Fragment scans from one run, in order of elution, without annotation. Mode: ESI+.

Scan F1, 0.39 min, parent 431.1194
<mz_array>183.065 219.174 415.252 201.164 237.185 184.068 133.086 177.112 89.059 416.257 431.117 165.055 191.180 203.180 221.139 159.116 161.132 163.111 217.158 235.170 141.054 145.049</mz_array>
<intensity_array>1.000 0.366 0.225 0.185 0.166 0.116 0.107 0.076 0.055 0.051 0.049 0.028 0.028 0.026 0.022 0.021 0.020 0.020 0.019 0.017 0.017 0.014</intensity_array>

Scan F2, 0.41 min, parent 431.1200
<mz_array>183.066 415.252 219.174 201.164 133.085 237.185 184.069 177.112 89.059 416.256 431.117 165.055 221.138 191.178 141.054 203.179 217.159 161.133 145.100 327.201 145.049 429.138</mz_array>
<intensity_array>1.000 0.260 0.249 0.132 0.120 0.119 0.108 0.080 0.070 0.051 0.049 0.024 0.021 0.020 0.016 0.016 0.016 0.016 0.015 0.014 0.014 0.014</intensity_array>

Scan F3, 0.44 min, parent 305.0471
<mz_array>225.089 207.077 122.925 89.057 136.930 140.069 227.088 226.093 208.081 225.146 156.039 201.140 164.082 191.103 215.129 271.153 133.093 87.056 73.039 146.155 169.119 200.111</mz_array>
<intensity_array>1.000 0.580 0.114 0.105 0.082 0.077 0.065 0.060 0.052 0.050 0.050 0.045 0.044 0.041 0.040 0.039 0.037 0.034 0.033 0.033 0.033 0.033</intensity_array>

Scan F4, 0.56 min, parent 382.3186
<mz_array>183.150 156.139 184.152 72.080 157.142 200.175</mz_array>
<intensity_array>1.000 0.214 0.136 0.033 0.028 0.014</intensity_array>

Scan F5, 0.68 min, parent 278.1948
<mz_array>278.193 233.134 117.069 105.070 91.054 191.086 234.136 155.086 218.109 205.101 179.085 129.069 84.080 178.077 192.090 204.093 207.116 193.101 118.072 141.069 106.073</mz_array>
<intensity_array>1.000 0.388 0.088 0.086 0.072 0.063 0.053 0.038 0.022 0.022 0.021 0.014 0.014 0.012 0.011 0.008 0.008 0.008 0.008 0.006 0.006</intensity_array>

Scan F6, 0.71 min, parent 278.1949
<mz_array>278.194 233.134 117.070 105.070 91.054 191.086 234.136 155.086 205.101 179.085 218.109 84.080 192.090 178.078 129.070 193.100 207.117 204.093 106.073 118.073</mz_array>
<intensity_array>1.000 0.415 0.081 0.079 0.061 0.058 0.057 0.036 0.021 0.021 0.019 0.012 0.011 0.011 0.010 0.007 0.007 0.006 0.006 0.006</intensity_array>

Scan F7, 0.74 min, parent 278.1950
<mz_array>278.194 233.134 105.070 117.070 91.054 191.086 234.136 155.086 205.101 218.109 179.085 84.080 178.077 129.070 192.090 118.072 204.094 193.101 207.116 141.070 106.072</mz_array>
<intensity_array>1.000 0.400 0.089 0.087 0.067 0.063 0.059 0.039 0.025 0.023 0.022 0.015 0.014 0.014 0.013 0.008 0.008 0.007 0.007 0.006 0.005</intensity_array>

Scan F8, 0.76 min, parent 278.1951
<mz_array>278.194 233.134 117.070 105.070 91.054 191.086 234.136 155.086 205.101 179.086 218.109 84.080 178.077 129.070 192.089 118.073 204.094 193.101 207.116 106.072 141.069</mz_array>
<intensity_array>1.000 0.417 0.096 0.088 0.073 0.063 0.060 0.040 0.026 0.022 0.022 0.016 0.013 0.013 0.013 0.008 0.008 0.008 0.007 0.007 0.006</intensity_array>

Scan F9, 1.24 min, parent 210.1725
<mz_array>138.129 100.097 165.138 193.071 210.173 82.065 87.042 139.130 83.070 133.107 110.099 111.048 132.972 149.058 169.101 80.951 140.953 123.045 193.134 191.139 155.085 139.156</mz_array>
<intensity_array>1.000 0.661 0.277 0.200 0.180 0.143 0.140 0.121 0.106 0.092 0.074 0.074 0.073 0.071 0.071 0.067 0.067 0.066 0.065 0.061 0.060 0.055</intensity_array>

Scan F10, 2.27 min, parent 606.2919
<mz_array>297.184 315.194 375.214 279.173 269.188 357.204 298.188 251.179 280.178 107.049 175.073 376.216 191.143 161.096 235.132 316.196 241.162 358.209 207.137 270.193 287.196 189.126</mz_array>
<intensity_array>1.000 0.438 0.391 0.389 0.354 0.341 0.207 0.192 0.129 0.124 0.114 0.114 0.113 0.113 0.111 0.111 0.100 0.091 0.086 0.086 0.082 0.082</intensity_array>

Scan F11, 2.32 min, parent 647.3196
<mz_array>297.182 357.201 255.138 189.123 297.219 375.236 298.187 511.239 151.101 279.174 295.170 348.909 241.135 225.136 315.178 417.217 323.161 305.209 199.106 209.895 301.166 313.172</mz_array>
<intensity_array>1.000 0.393 0.166 0.128 0.128 0.127 0.116 0.113 0.112 0.106 0.105 0.105 0.103 0.084 0.083 0.079 0.073 0.073 0.070 0.070 0.070 0.070</intensity_array>

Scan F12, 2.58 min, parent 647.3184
<mz_array>297.182 315.196 375.213 88.075 357.203 579.284 295.176 267.171 107.048 123.111 579.244 105.032 269.185 477.227 163.076 189.129 95.043 159.117 231.139 287.199 147.080 177.092</mz_array>
<intensity_array>1.000 0.538 0.463 0.368 0.308 0.233 0.229 0.225 0.216 0.214 0.213 0.190 0.182 0.181 0.176 0.147 0.142 0.141 0.141 0.138 0.129 0.129</intensity_array>

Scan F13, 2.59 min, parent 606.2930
<mz_array>297.184 315.195 279.173 375.215 269.189 357.204 298.187 107.048 251.179 241.157 280.176 173.131 316.196 191.142 161.096 109.100 207.139 175.075 358.207 270.192 241.194 235.132</mz_array>
<intensity_array>1.000 0.531 0.458 0.360 0.344 0.318 0.233 0.168 0.150 0.113 0.106 0.105 0.103 0.102 0.090 0.089 0.089 0.088 0.085 0.075 0.075 0.073</intensity_array>

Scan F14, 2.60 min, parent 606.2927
<mz_array>297.184 315.194 279.173 357.204 269.189 375.215 298.187 107.048 251.179 241.158 191.143 173.133 358.208 161.096 280.177 316.198 109.100 189.127 241.193 270.192 376.218 135.116</mz_array>
<intensity_array>1.000 0.458 0.447 0.379 0.360 0.352 0.234 0.191 0.175 0.137 0.133 0.112 0.098 0.094 0.093 0.093 0.089 0.085 0.080 0.079 0.078 0.078</intensity_array>

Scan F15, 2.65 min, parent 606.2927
<mz_array>297.184 315.194 279.173 269.189 375.214 357.204 298.188 107.048 251.178 161.096 241.159 173.132 191.144 316.197 207.137 175.076 280.176 270.194 109.101 135.117 253.144 358.208</mz_array>
<intensity_array>1.000 0.453 0.450 0.359 0.352 0.344 0.211 0.188 0.186 0.135 0.127 0.103 0.103 0.101 0.100 0.092 0.090 0.090 0.083 0.077 0.076 0.075</intensity_array>

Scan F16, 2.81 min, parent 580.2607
<mz_array>580.255 519.237 521.252 520.237 459.214 337.177 522.249 105.034 460.224 251.177 173.137 107.049 88.086 161.086 519.318 378.224 95.102</mz_array>
<intensity_array>1.000 0.283 0.094 0.072 0.069 0.056 0.055 0.027 0.023 0.023 0.022 0.021 0.019 0.019 0.017 0.015 0.015</intensity_array>

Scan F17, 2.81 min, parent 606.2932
<mz_array>297.184 279.173 315.195 269.190 375.215 357.205 298.187 107.049 251.179 241.158 161.096 109.100 191.143 173.132 175.075 316.197 280.177 207.138 235.133 270.193 135.116 376.218</mz_array>
<intensity_array>1.000 0.470 0.444 0.368 0.362 0.351 0.216 0.180 0.165 0.142 0.135 0.118 0.109 0.109 0.104 0.103 0.096 0.096 0.086 0.084 0.082 0.078</intensity_array>

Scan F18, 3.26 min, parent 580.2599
<mz_array>580.257 519.235 520.239 521.243 457.221 460.221 459.211 520.296 107.049 105.035 131.045 299.196 161.095 87.050 119.082 317.206 315.194 173.131 338.184 337.195 522.248 203.107</mz_array>
<intensity_array>1.000 0.516 0.240 0.088 0.031 0.031 0.031 0.027 0.026 0.025 0.022 0.022 0.021 0.020 0.020 0.020 0.018 0.017 0.016 0.015 0.015 0.015</intensity_array>

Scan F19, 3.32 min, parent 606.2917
<mz_array>297.184 357.205 315.194 269.189 107.049 298.190 279.172 213.127 255.136 135.116 251.180 161.094 187.113 358.208 375.210 109.102 121.100 123.078 409.196 227.143 339.194 159.118</mz_array>
<intensity_array>1.000 0.425 0.318 0.287 0.282 0.277 0.272 0.193 0.179 0.173 0.131 0.120 0.120 0.112 0.105 0.105 0.098 0.095 0.088 0.084 0.084 0.083</intensity_array>

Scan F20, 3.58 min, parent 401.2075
<mz_array>163.077 235.135 133.068 125.029 365.294 105.032 165.092 367.291 275.251 107.967 239.099 89.055 209.124 199.083 213.119 140.903 330.925 270.133 376.880 301.138 124.934 297.298</mz_array>
<intensity_array>1.000 0.572 0.433 0.222 0.222 0.214 0.214 0.208 0.186 0.183 0.181 0.169 0.169 0.164 0.161 0.156 0.153 0.150 0.150 0.144 0.142 0.142</intensity_array>

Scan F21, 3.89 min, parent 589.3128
<mz_array>299.196 297.182 271.200 265.155 375.216 281.183 313.173 197.133 163.111 275.144 269.193 311.182 173.139 317.204 263.140 353.163 401.214 411.215 215.139 283.165 105.032 139.169</mz_array>
<intensity_array>1.000 0.566 0.496 0.420 0.402 0.385 0.385 0.345 0.318 0.315 0.305 0.294 0.288 0.278 0.267 0.267 0.267 0.240 0.232 0.224 0.205 0.197</intensity_array>

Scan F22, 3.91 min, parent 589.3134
<mz_array>281.190 299.201 237.159 253.194 271.203 251.140 265.162 313.174 293.147 311.168 209.151 145.104 187.111 254.194 133.082 298.186 215.147 219.136 353.172 283.181 315.188 284.164</mz_array>
<intensity_array>1.000 0.719 0.470 0.358 0.358 0.351 0.349 0.332 0.322 0.315 0.281 0.271 0.266 0.254 0.245 0.232 0.230 0.228 0.228 0.215 0.206 0.189</intensity_array>

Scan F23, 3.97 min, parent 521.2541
<mz_array>297.183 279.172 521.252 105.032 269.186 357.206 298.185 253.195 299.202 173.130 270.192 281.189 280.184 251.183 135.080 149.099 211.105 461.229 315.191 339.193 254.199 215.175</mz_array>
<intensity_array>1.000 0.569 0.345 0.276 0.270 0.263 0.159 0.152 0.134 0.130 0.129 0.127 0.111 0.094 0.084 0.080 0.079 0.078 0.069 0.068 0.064 0.064</intensity_array>

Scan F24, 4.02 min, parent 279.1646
<mz_array>149.023 233.133 167.033 150.026 117.072 91.052 205.094 234.134 105.068 191.083 218.109 223.097 118.072 149.061 178.076 192.093 251.180 149.069</mz_array>
<intensity_array>1.000 0.196 0.068 0.055 0.048 0.045 0.042 0.037 0.036 0.029 0.019 0.016 0.016 0.015 0.015 0.014 0.012 0.011</intensity_array>

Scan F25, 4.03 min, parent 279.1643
<mz_array>149.023 233.130 150.029 117.069 167.034 105.067 191.085 218.105 223.094 205.082 91.054 168.029 234.135</mz_array>
<intensity_array>1.000 0.155 0.086 0.055 0.043 0.039 0.038 0.021 0.019 0.017 0.017 0.016 0.011</intensity_array>

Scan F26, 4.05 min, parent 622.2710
<mz_array>622.268 561.244 562.251 501.224 298.185 105.033 379.187 316.204 299.190 270.191 297.184 502.233 317.202 280.175 271.197 563.251 109.101 88.078 175.109 379.231</mz_array>
<intensity_array>1.000 0.243 0.084 0.076 0.043 0.033 0.032 0.027 0.026 0.026 0.024 0.019 0.018 0.018 0.018 0.018 0.017 0.017 0.017 0.014</intensity_array>

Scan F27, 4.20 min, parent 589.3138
<mz_array>299.202 313.181 293.151 353.173 281.184 175.144 253.201 161.096 265.157 311.162 295.162 515.253 271.205 135.044 235.149 223.154 83.047 211.144 300.195 353.296 79.050 520.251</mz_array>
<intensity_array>1.000 0.789 0.787 0.700 0.561 0.347 0.336 0.312 0.301 0.232 0.216 0.211 0.200 0.195 0.195 0.193 0.188 0.183 0.183 0.160 0.157 0.155</intensity_array>

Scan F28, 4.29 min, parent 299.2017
<mz_array>169.084 141.090 253.191 281.192 219.138 107.050 121.099 163.114 239.143 139.116 191.146 282.196 163.136 109.101 215.146 243.172 185.131 217.124 171.118 137.095 225.128 179.102</mz_array>
<intensity_array>1.000 0.686 0.632 0.505 0.496 0.451 0.411 0.411 0.381 0.366 0.357 0.349 0.341 0.307 0.304 0.264 0.258 0.258 0.249 0.243 0.240 0.228</intensity_array>

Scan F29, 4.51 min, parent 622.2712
<mz_array>622.270 563.259 561.244 564.261 562.245 501.224 105.033 441.204 503.238 121.098 211.148 502.226 269.193 270.195 121.083 562.298 299.191 159.080 145.024 162.100 319.163 499.227</mz_array>
<intensity_array>1.000 0.466 0.231 0.167 0.076 0.050 0.030 0.027 0.021 0.021 0.019 0.018 0.018 0.015 0.014 0.014 0.014 0.014 0.013 0.012 0.012 0.011</intensity_array>

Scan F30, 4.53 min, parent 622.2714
<mz_array>622.268 563.260 561.246 564.262 562.245 501.226 105.034 502.226 298.191 107.051 163.148 503.226 379.189 315.196 108.056</mz_array>
<intensity_array>1.000 0.424 0.190 0.123 0.072 0.038 0.026 0.023 0.021 0.017 0.016 0.014 0.014 0.013 0.013</intensity_array>

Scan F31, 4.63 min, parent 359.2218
<mz_array>299.199 171.064 111.045 163.072 135.049 281.193 173.101 263.180 153.055 129.054 209.121 229.120 149.112 123.116 239.149 323.257 301.211 297.191 190.133 161.133 165.169 169.098</mz_array>
<intensity_array>1.000 0.613 0.546 0.518 0.493 0.256 0.250 0.166 0.160 0.154 0.152 0.151 0.146 0.144 0.141 0.141 0.131 0.130 0.115 0.113 0.106 0.106</intensity_array>

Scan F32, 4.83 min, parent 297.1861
<mz_array>297.189 269.186 209.143 121.103 168.071 213.126 279.170 201.092 281.168 147.115 173.129 133.105 253.152 261.167 166.123 255.125 241.157 95.086 227.115 121.064 176.110 215.818</mz_array>
<intensity_array>1.000 0.318 0.276 0.232 0.209 0.201 0.197 0.195 0.193 0.188 0.186 0.174 0.174 0.165 0.163 0.163 0.159 0.155 0.151 0.149 0.149 0.149</intensity_array>

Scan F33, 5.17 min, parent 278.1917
<mz_array>278.189 149.023 233.131 117.070 191.084 234.137 91.053 105.070 205.102 218.107 261.223 222.106 118.076 180.091 155.093 141.072 223.090 127.107 192.102 84.082 91.076 80.879</mz_array>
<intensity_array>1.000 0.297 0.281 0.095 0.065 0.064 0.059 0.055 0.025 0.020 0.015 0.015 0.015 0.014 0.014 0.013 0.011 0.011 0.010 0.010 0.009 0.009</intensity_array>

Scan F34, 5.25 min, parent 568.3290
<mz_array>88.075 131.049 299.197 313.179 281.188 359.221 132.053 271.207 503.245 89.081 103.052 263.190 317.216 81.067 165.160 300.203 135.114 135.045 163.079 313.224 509.250 109.104</mz_array>
<intensity_array>1.000 0.446 0.164 0.097 0.078 0.065 0.048 0.042 0.036 0.032 0.031 0.026 0.024 0.022 0.022 0.022 0.021 0.020 0.020 0.019 0.019 0.018</intensity_array>

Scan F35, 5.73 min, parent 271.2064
<mz_array>271.206 137.100 93.070 107.086 197.138 253.187 173.128 115.007 119.086 133.111 203.139 136.126 163.149 227.183 139.108 190.093 244.214 237.182 255.131 226.061 143.085 200.153</mz_array>
<intensity_array>1.000 0.312 0.308 0.250 0.223 0.189 0.187 0.171 0.139 0.139 0.131 0.129 0.129 0.129 0.125 0.123 0.121 0.115 0.113 0.111 0.109 0.099</intensity_array>

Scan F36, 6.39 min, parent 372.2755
<mz_array>183.101 201.111 295.228 184.105 165.091 243.122 355.249 263.236 113.133 313.236 137.094 245.229 164.107 337.271 225.115 277.215 202.115 182.117 109.102 312.247 338.278 242.140</mz_array>
<intensity_array>1.000 0.134 0.114 0.103 0.097 0.084 0.053 0.051 0.051 0.048 0.042 0.042 0.040 0.039 0.028 0.027 0.027 0.026 0.023 0.023 0.022 0.021</intensity_array>

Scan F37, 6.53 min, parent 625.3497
<mz_array>270.316 271.313 131.046 299.200 253.198 88.076 147.113 102.092 313.181 447.252 508.323 197.129 121.064 378.185 297.074 133.065 187.120 291.166 70.893 281.186 181.046 295.169</mz_array>
<intensity_array>1.000 0.323 0.295 0.144 0.136 0.120 0.115 0.110 0.101 0.087 0.086 0.083 0.080 0.080 0.079 0.078 0.078 0.074 0.072 0.072 0.071 0.071</intensity_array>

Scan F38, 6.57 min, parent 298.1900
<mz_array>150.091 168.102 215.106 151.094 241.120 169.105 161.061 187.075 298.190 227.108 201.089 279.177 159.079 242.123 186.109 223.150 191.106 216.110 95.084 173.100 135.082 255.136</mz_array>
<intensity_array>1.000 0.602 0.273 0.158 0.116 0.110 0.078 0.058 0.057 0.047 0.046 0.044 0.038 0.034 0.033 0.032 0.032 0.031 0.028 0.027 0.025 0.022</intensity_array>

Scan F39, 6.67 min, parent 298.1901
<mz_array>215.106 150.090 168.101 241.121 227.107 298.187 159.080 161.059 216.109 279.173 201.090 187.075 223.148 209.133 95.084 203.111 151.095 213.126 229.122 173.096 242.122 239.143</mz_array>
<intensity_array>1.000 0.870 0.466 0.454 0.293 0.280 0.223 0.194 0.186 0.170 0.137 0.120 0.109 0.107 0.092 0.089 0.088 0.082 0.080 0.079 0.078 0.075</intensity_array>

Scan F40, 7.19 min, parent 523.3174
<mz_array>284.204 523.315 481.374 295.170 313.174 481.346 283.207 384.260 302.214 256.210 175.110 177.128 88.072 444.283 239.178 274.222 123.113 189.122 385.258 375.215 482.368 411.791</mz_array>
<intensity_array>1.000 0.783 0.743 0.679 0.665 0.483 0.469 0.429 0.396 0.368 0.290 0.288 0.281 0.278 0.260 0.231 0.217 0.208 0.205 0.196 0.184 0.182</intensity_array>

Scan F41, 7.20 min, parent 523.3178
<mz_array>523.310 284.203 313.172 384.252 302.219 227.143 131.045 283.204 482.370 313.218 314.182 236.133 247.167 161.099 266.202 142.953 465.287 109.067 416.270 123.116 88.079 316.197</mz_array>
<intensity_array>1.000 0.782 0.572 0.408 0.384 0.308 0.271 0.269 0.259 0.257 0.234 0.212 0.206 0.171 0.171 0.162 0.162 0.161 0.159 0.156 0.152 0.152</intensity_array>

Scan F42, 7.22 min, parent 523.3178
<mz_array>313.178 283.206 284.211 175.109 83.049 296.167 295.169 123.113 236.124 465.329 267.171 314.181 227.154 131.046 88.074 191.147 297.182 163.146 187.120 158.095 302.215 207.118</mz_array>
<intensity_array>1.000 0.839 0.677 0.514 0.502 0.440 0.418 0.414 0.399 0.311 0.309 0.304 0.287 0.282 0.280 0.246 0.244 0.215 0.210 0.208 0.208 0.194</intensity_array>

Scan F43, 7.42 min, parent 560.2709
<mz_array>395.182 560.266 335.162 396.185 499.241 336.163 315.183 314.184 313.181 307.165 299.202 149.098 107.047 397.184 500.246 281.187 316.185 201.051 501.260 353.172 147.080 282.194</mz_array>
<intensity_array>1.000 0.657 0.464 0.223 0.107 0.088 0.087 0.076 0.063 0.052 0.043 0.039 0.026 0.026 0.022 0.022 0.022 0.020 0.017 0.015 0.015 0.014</intensity_array>

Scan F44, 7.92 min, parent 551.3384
<mz_array>313.176 295.169 203.143 267.173 133.065 296.171 285.181 227.106 239.178 147.081 277.156 199.111 225.127 314.183 109.099 249.168 107.046 497.299 253.122 175.076 268.179 245.118</mz_array>
<intensity_array>1.000 0.962 0.688 0.661 0.574 0.400 0.345 0.253 0.252 0.205 0.205 0.190 0.185 0.177 0.168 0.166 0.163 0.149 0.146 0.145 0.142 0.140</intensity_array>

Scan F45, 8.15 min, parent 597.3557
<mz_array>295.169 313.177 299.207 145.065 334.161 203.140 133.065 271.203 285.181 197.131 296.175 336.184 147.082 107.048 229.117 183.115 239.181 179.101 263.179 193.159 209.126 267.171</mz_array>
<intensity_array>1.000 0.552 0.357 0.331 0.286 0.227 0.221 0.200 0.198 0.192 0.180 0.180 0.171 0.155 0.148 0.140 0.140 0.139 0.139 0.131 0.125 0.125</intensity_array>

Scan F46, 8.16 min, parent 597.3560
<mz_array>295.167 313.178 597.350 267.176 145.061 281.187 277.158 249.162 299.195 211.117 197.134 175.084 227.115 314.181 314.191 183.121 265.160 336.168 185.095 239.141 169.101 237.129</mz_array>
<intensity_array>1.000 0.668 0.592 0.354 0.350 0.312 0.243 0.235 0.227 0.199 0.155 0.154 0.144 0.131 0.124 0.122 0.120 0.114 0.114 0.108 0.102 0.101</intensity_array>

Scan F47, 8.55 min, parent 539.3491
<mz_array>149.097 279.175 299.200 280.182 269.185 297.188 251.177 271.213 215.140 121.098 523.311 195.111 95.099 173.096 281.191 238.127 197.138 207.114 463.285 279.226 93.086 263.180</mz_array>
<intensity_array>1.000 0.638 0.389 0.255 0.216 0.170 0.168 0.154 0.148 0.146 0.139 0.137 0.128 0.117 0.115 0.114 0.109 0.108 0.101 0.099 0.098 0.097</intensity_array>

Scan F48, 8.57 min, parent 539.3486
<mz_array>279.175 149.095 299.200 297.182 237.131 280.181 523.316 539.348 251.178 269.191 523.329 253.195 481.358 209.133 147.081 235.150 523.303 175.109 481.351 465.272 281.193 298.195</mz_array>
<intensity_array>1.000 0.610 0.380 0.360 0.250 0.237 0.195 0.159 0.157 0.118 0.118 0.114 0.114 0.113 0.106 0.106 0.101 0.090 0.086 0.084 0.076 0.076</intensity_array>

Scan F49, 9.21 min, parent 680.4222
<mz_array>680.418 88.076 548.314 269.127 678.414</mz_array>
<intensity_array>1.000 0.030 0.014 0.012 0.011</intensity_array>

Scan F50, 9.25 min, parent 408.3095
<mz_array>250.177 266.172 221.174 236.161 251.179 222.180 406.289 81.017 220.167 362.304 178.118 206.148 164.105 192.136 136.073 208.097 267.174 150.090 152.068 248.161 122.055 282.165</mz_array>
<intensity_array>1.000 0.494 0.402 0.324 0.190 0.132 0.131 0.107 0.100 0.097 0.091 0.086 0.078 0.073 0.071 0.071 0.065 0.048 0.047 0.047 0.044 0.044</intensity_array>

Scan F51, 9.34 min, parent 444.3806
<mz_array>442.380 425.347 173.135 163.147 191.180 209.160 147.114 444.378 81.069 425.373 429.363 95.086 228.194 244.193 191.143 175.149 209.177 185.040 133.102 189.162 111.085 167.035</mz_array>
<intensity_array>1.000 0.553 0.471 0.458 0.455 0.443 0.416 0.407 0.397 0.379 0.358 0.355 0.343 0.343 0.323 0.313 0.308 0.294 0.285 0.278 0.259 0.250</intensity_array>

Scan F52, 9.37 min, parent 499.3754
<mz_array>310.201 236.128 254.138 311.204 422.324 499.372 255.141 237.131 482.344 308.184 252.124 234.114 423.331 366.259 370.221 312.208 420.309 190.124 292.191 208.131 218.117 309.185</mz_array>
<intensity_array>1.000 0.446 0.402 0.216 0.141 0.083 0.075 0.072 0.064 0.053 0.053 0.040 0.039 0.030 0.027 0.025 0.025 0.023 0.021 0.021 0.019 0.017</intensity_array>

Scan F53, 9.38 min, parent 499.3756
<mz_array>310.200 254.139 236.128 311.203 422.325 255.140 482.345 499.370 252.123 237.132 308.184 234.114 292.189 366.265 254.180 420.310 312.201 364.244 370.220 208.133 190.122 163.112</mz_array>
<intensity_array>1.000 0.456 0.394 0.205 0.108 0.094 0.086 0.070 0.066 0.057 0.049 0.037 0.026 0.026 0.023 0.022 0.020 0.020 0.017 0.016 0.015 0.014</intensity_array>

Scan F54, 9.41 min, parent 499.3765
<mz_array>310.201 254.139 236.127 311.203 422.325 482.346 255.141 499.370 366.263 237.132 252.122 308.180 190.122 423.331 292.194 483.349 312.202 309.189 370.216 272.147 234.118 497.359</mz_array>
<intensity_array>1.000 0.502 0.494 0.218 0.127 0.092 0.075 0.064 0.063 0.060 0.049 0.045 0.031 0.027 0.026 0.024 0.023 0.021 0.021 0.020 0.020 0.019</intensity_array>

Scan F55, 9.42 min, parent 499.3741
<mz_array>310.200 254.139 236.128 311.203 422.325 499.372 482.347 366.263 252.124 255.144 237.131 308.185 423.324 234.114 292.193 483.351 312.205 370.223 190.118 218.119 420.306 367.261</mz_array>
<intensity_array>1.000 0.433 0.360 0.178 0.118 0.093 0.085 0.069 0.059 0.053 0.048 0.045 0.027 0.024 0.021 0.021 0.019 0.018 0.018 0.016 0.016 0.015</intensity_array>

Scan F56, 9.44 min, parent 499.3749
<mz_array>310.200 254.139 236.128 311.204 422.325 499.370 482.344 366.263 237.131 252.121 255.142 308.188 423.329 292.187 312.203 367.263 483.350 234.112 208.133 190.125 420.307 421.314</mz_array>
<intensity_array>1.000 0.554 0.364 0.161 0.154 0.075 0.072 0.069 0.068 0.064 0.057 0.052 0.037 0.029 0.029 0.028 0.026 0.021 0.019 0.018 0.017 0.017</intensity_array>

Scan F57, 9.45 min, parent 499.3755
<mz_array>310.200 254.139 236.128 311.204 422.325 366.263 482.344 499.371 308.182 252.122 255.142 237.129 423.325 483.349 292.189 190.121 312.205 309.185 367.267 208.133 234.113 163.110</mz_array>
<intensity_array>1.000 0.615 0.399 0.199 0.185 0.128 0.114 0.099 0.075 0.067 0.067 0.060 0.047 0.039 0.038 0.033 0.031 0.026 0.019 0.017 0.016 0.016</intensity_array>

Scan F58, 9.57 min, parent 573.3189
<mz_array>573.316 353.171 354.176 295.168 335.160 313.175 267.172 314.179 207.172 239.112 277.161 355.170 285.183 225.125 175.078 199.115 171.121 211.116 227.103 187.114 296.175 238.136</mz_array>
<intensity_array>1.000 0.996 0.187 0.120 0.118 0.058 0.054 0.029 0.029 0.026 0.026 0.021 0.017 0.017 0.015 0.014 0.014 0.014 0.014 0.013 0.012 0.012</intensity_array>

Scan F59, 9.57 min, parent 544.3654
<mz_array>151.112 299.200 281.189 271.205 300.205 152.115 253.195 231.136 467.314 81.033 95.047 133.101 449.298 254.201 272.208 225.076 282.188 215.147 163.150 161.133 468.320 225.126</mz_array>
<intensity_array>1.000 0.507 0.181 0.128 0.120 0.107 0.102 0.070 0.058 0.048 0.039 0.036 0.035 0.034 0.034 0.032 0.032 0.031 0.031 0.031 0.027 0.026</intensity_array>

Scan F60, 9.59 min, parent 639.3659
<mz_array>313.178 573.317 88.076 353.168 295.167 314.184 574.318 225.129 621.283 285.188 267.176 253.125 133.088 199.144 622.286 203.146 249.161 323.102 578.340 265.105 115.092 400.180</mz_array>
<intensity_array>1.000 0.812 0.746 0.277 0.197 0.163 0.132 0.071 0.066 0.060 0.059 0.057 0.052 0.051 0.051 0.049 0.048 0.047 0.047 0.046 0.043 0.041</intensity_array>

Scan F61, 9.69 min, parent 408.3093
<mz_array>250.177 221.174 236.161 266.169 251.182 220.165 362.301 81.017 164.104 178.118 222.181 206.151 240.123 108.042 267.177 192.131 150.090 248.161 237.161 222.110 94.027 138.051</mz_array>
<intensity_array>1.000 0.461 0.297 0.176 0.163 0.140 0.130 0.125 0.121 0.116 0.091 0.089 0.080 0.080 0.078 0.077 0.064 0.062 0.058 0.056 0.054 0.050</intensity_array>

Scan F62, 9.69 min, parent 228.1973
<mz_array>193.158 175.148 228.200 95.085 109.101 211.167 83.083 149.131 129.090 194.160 119.088 123.117 151.150 137.092 176.151 97.103 133.103 93.071 148.119 115.078 212.164 81.066</mz_array>
<intensity_array>1.000 0.961 0.680 0.666 0.515 0.486 0.303 0.249 0.210 0.204 0.201 0.197 0.182 0.151 0.137 0.133 0.119 0.112 0.110 0.099 0.092 0.088</intensity_array>

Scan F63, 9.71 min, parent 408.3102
<mz_array>250.178 221.175 236.161 266.173 81.018 251.181 150.087 178.120 222.113 206.151 220.165 222.175 122.054 362.297 192.141 249.165 194.114 94.025 240.122 237.170 136.074 113.005</mz_array>
<intensity_array>1.000 0.690 0.569 0.372 0.343 0.228 0.202 0.192 0.191 0.143 0.135 0.135 0.134 0.126 0.108 0.092 0.087 0.086 0.086 0.077 0.075 0.065</intensity_array>

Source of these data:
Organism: Euphorbia weberbaueri
Acquired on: Maxis II q-TOF
Preparation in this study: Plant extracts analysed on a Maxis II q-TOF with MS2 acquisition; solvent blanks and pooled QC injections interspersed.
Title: Various plant parts
MassIVE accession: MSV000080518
